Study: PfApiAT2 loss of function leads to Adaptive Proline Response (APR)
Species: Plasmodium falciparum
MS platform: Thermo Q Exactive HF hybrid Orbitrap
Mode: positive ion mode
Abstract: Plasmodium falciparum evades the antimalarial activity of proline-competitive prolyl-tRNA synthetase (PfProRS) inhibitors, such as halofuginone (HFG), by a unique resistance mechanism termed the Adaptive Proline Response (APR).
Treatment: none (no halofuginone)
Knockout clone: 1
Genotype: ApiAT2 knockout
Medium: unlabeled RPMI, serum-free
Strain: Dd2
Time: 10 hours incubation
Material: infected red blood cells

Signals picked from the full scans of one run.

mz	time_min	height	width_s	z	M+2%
384.771	10.58	4.8e5	4	2	-
147.076	10.58	3.6e5	44	-	-
72.081	10.61	1.1e6	3	-	-
296.065	10.61	5.3e5	3	1	-
214.081	10.61	3.3e5	5	-	-
284.171	10.61	3.1e5	5	-	-
104.107	10.61	1.5e6	2	1	-
215.089	10.61	3.0e5	4	-	-
118.086	10.62	1.6e6	3	-	-
125.986	10.62	1.4e6	7	-	-
247.212	10.62	1.1e6	5	1	-
124.087	10.62	5.6e5	3	-	-
112.112	10.63	1.2e6	2	-	-
187.218	10.63	2.6e5	6	-	-
186.213	10.64	5.0e5	7	-	-
72.081	10.65	2.1e6	2	-	-
112.112	10.65	1.9e6	1	-	-
233.197	10.65	2.6e5	5	-	-
75.092	10.65	4.8e5	2	-	-
118.086	10.66	1.4e6	2	-	-
84.960	10.67	5.5e5	37	-	-
75.100	10.69	2.9e5	16	-	-
185.116	10.70	3.5e5	7	-	-
203.223	10.72	1.8e6	8	-	-
75.092	10.72	1.4e6	5	-	-
146.367	10.72	2.7e5	14	-	-
130.136	10.72	2.6e5	10	-	-
230.117	10.72	4.6e5	6	-	-
84.081	10.73	4.5e5	6	-	-
148.165	10.73	3.1e5	10	-	-
168.147	10.73	1.6e6	9	-	-
147.170	10.74	1.0e6	18	-	-
124.087	10.74	6.5e5	19	-	-
142.026	10.74	2.4e5	5	-	-
146.159	10.74	2.1e6	5	-	-
125.986	10.74	1.4e6	19	-	-
118.086	10.74	1.4e6	1	-	-
148.171	10.74	9.3e5	13	-	-
186.213	10.74	4.8e5	7	-	-
146.159	10.75	2.1e6	6	-	-
113.116	10.75	5.6e5	14	-	-
186.231	10.76	4.6e5	3	-	-
347.228	10.76	3.0e5	6	-	-
186.235	10.76	2.4e5	3	-	-
160.181	10.77	1.0e6	10	-	-
187.218	10.78	2.8e5	4	-	-
146.188	10.78	2.5e5	6	-	-
203.186	10.78	3.8e5	7	-	-
186.213	10.79	5.0e5	2	-	-
84.081	10.79	3.4e5	10	-	-
118.086	10.80	1.5e6	3	-	-
619.352	10.81	3.9e5	3	-	-
146.160	10.81	1.7e6	3	-	-
289.158	10.82	3.6e5	6	-	-
186.213	10.83	4.8e5	5	-	-
619.018	10.83	3.4e5	4	1	-
187.218	10.85	3.1e5	2	-	-
186.230	10.85	5.6e5	5	-	-
208.087	10.87	2.6e5	18	-	-
118.086	10.89	1.5e6	4	-	-
89.060	10.89	2.5e5	15	-	-
186.215	10.89	5.7e5	6	-	-
214.081	10.90	3.9e5	27	-	-
215.089	10.90	3.0e5	9	-	-
236.168	10.90	4.8e5	5	2	-
107.070	10.90	4.0e5	108	-	-
186.230	10.91	5.6e5	5	-	-
146.159	10.92	1.3e6	6	-	-
186.213	10.92	5.7e5	12	-	-
129.136	10.92	2.5e5	3	-	-
212.104	10.93	7.3e5	5	1	-
118.086	10.94	1.5e6	5	-	-
118.065	10.94	8.8e5	29	1	-
187.218	10.94	2.9e5	7	-	-
113.116	10.97	2.4e5	8	-	-
321.700	10.98	2.0e6	5	2	-
146.159	10.99	1.1e6	5	-	-
75.100	10.99	3.4e5	24	-	-
118.086	10.99	1.4e6	2	-	-
186.230	11.00	4.8e5	7	-	-
72.081	11.00	2.5e6	2	-	-
83.060	11.00	4.0e5	75	-	-
293.189	11.00	3.5e5	5	-	-
187.218	11.00	3.0e5	6	-	-
148.171	11.01	3.7e5	9	-	-
123.595	11.02	7.2e5	3	-	-
146.159	11.03	8.6e5	6	-	-
186.213	11.04	5.3e5	4	-	-
118.086	11.06	1.5e6	6	-	-
186.230	11.06	5.5e5	11	-	-
186.214	11.06	5.0e5	6	-	-
75.092	11.08	4.4e5	2	-	-
112.112	11.09	2.4e6	7	-	-
300.197	11.09	3.3e5	3	2	-
215.089	11.10	2.9e5	5	-	-
187.218	11.10	3.3e5	8	-	-
118.086	11.12	1.3e6	1	-	-
148.171	11.13	2.8e5	15	-	-
118.086	11.14	1.5e6	5	-	-
124.087	11.14	5.5e5	7	1	-
146.159	11.15	8.2e5	15	-	-
84.960	11.18	5.5e5	18	-	-
72.081	11.19	2.4e6	3	-	-
245.233	11.20	3.4e5	6	-	-
72.081	11.22	2.5e6	2	-	-
186.077	11.22	1.3e6	3	-	-
484.276	11.22	9.4e5	6	1	-
184.064	11.22	1.6e6	5	-	-
243.644	11.23	4.6e5	5	-	-
184.062	11.24	5.0e5	6	-	-
214.079	11.24	4.5e5	38	-	-
184.065	11.25	1.9e6	7	-	-
184.084	11.25	1.0e6	9	-	-
124.087	11.25	5.1e5	3	-	-
125.000	11.25	4.3e5	5	-	-
222.029	11.25	7.6e5	13	-	-
186.212	11.25	6.4e5	13	-	-
86.096	11.25	2.3e5	5	-	-
216.096	11.26	3.0e5	22	-	-
187.218	11.26	2.6e5	5	-	-
411.102	11.27	2.7e5	4	-	-
329.230	11.28	8.1e5	9	1	-
203.047	11.28	3.2e5	8	-	-
112.112	11.28	2.3e6	8	-	-
125.986	11.28	1.2e6	16	-	-
185.070	11.28	9.6e5	12	-	-
124.087	11.28	5.9e5	12	-	-
228.037	11.28	5.7e5	17	-	-
125.000	11.28	5.6e5	7	-	-
186.228	11.28	4.4e5	15	-	-
249.184	11.28	3.5e5	6	-	-
550.205	11.28	2.8e5	4	-	-
212.052	11.28	2.6e5	5	-	-
572.186	11.29	2.4e5	8	-	-
262.050	11.30	2.3e5	13	-	-
390.124	11.31	2.3e5	7	-	-
294.579	11.31	2.9e5	2	-	-
123.056	11.31	2.8e5	31	-	-
183.791	11.32	2.6e5	10	-	-
184.359	11.32	2.6e5	10	-	-
268.025	11.33	3.0e5	12	-	-
146.159	11.34	6.2e5	20	-	-
186.213	11.34	5.9e5	4	-	-
298.187	11.34	2.8e5	6	-	-
72.081	11.35	1.9e6	2	-	-
146.160	11.36	5.4e5	8	-	-
186.213	11.36	5.3e5	10	-	-
116.071	11.36	3.8e5	6	-	-
118.086	11.36	1.4e6	10	-	-
104.107	11.36	7.6e5	9	-	-
187.218	11.36	2.7e5	9	-	-
184.087	11.37	2.8e5	7	-	-
184.065	11.39	1.2e6	7	-	-
184.066	11.39	9.1e5	5	-	-
146.171	11.39	6.8e5	44	-	-
129.102	11.39	5.9e5	7	-	-
186.229	11.39	5.7e5	29	-	-
112.112	11.39	1.6e6	1	-	-
125.986	11.41	1.1e6	2	-	-
112.112	11.42	1.8e6	1	-	-
146.981	11.42	2.9e5	3	-	-
214.079	11.44	3.8e5	10	-	-
186.234	11.44	2.4e5	4	-	-
130.086	11.45	1.1e6	3	-	-
146.154	11.45	2.6e5	6	-	-
84.081	11.45	2.4e5	7	-	-
187.218	11.46	3.0e5	2	-	-
190.157	11.47	3.8e5	5	-	-
112.112	11.49	1.8e6	13	-	-
72.081	11.49	1.7e6	2	-	-
214.079	11.50	3.4e5	4	-	-
214.647	11.50	6.5e5	5	2	-
161.165	11.50	6.1e5	9	-	-
186.230	11.51	5.4e5	16	-	-
124.087	11.51	5.2e5	15	-	-
186.213	11.51	4.9e5	9	-	-
72.081	11.51	1.8e6	2	-	-
125.986	11.51	1.3e6	6	-	-
118.086	11.52	1.4e6	3	-	-
187.218	11.53	2.5e5	2	-	-
184.065	11.55	4.4e5	7	-	-
118.086	11.56	1.4e6	3	-	-
75.092	11.56	3.8e5	11	-	-
187.218	11.56	2.6e5	1	-	-
125.986	11.57	1.2e6	4	1	-
216.096	11.58	2.4e5	10	-	-
186.214	11.59	5.6e5	10	-	-
104.107	11.59	4.9e5	1	-	-
214.079	11.59	4.1e5	7	-	-
72.081	11.59	1.6e6	2	-	-
118.065	11.61	7.8e5	98	1	-
214.100	11.62	3.8e5	30	-	-
118.086	11.62	1.4e6	4	-	-
146.159	11.63	5.0e5	3	-	-
252.163	11.63	1.5e6	5	2	-
187.218	11.64	3.0e5	2	-	-
214.079	11.65	4.0e5	18	-	-
72.081	11.66	1.6e6	2	-	-
125.986	11.66	1.2e6	3	-	-
186.213	11.66	6.0e5	9	-	-
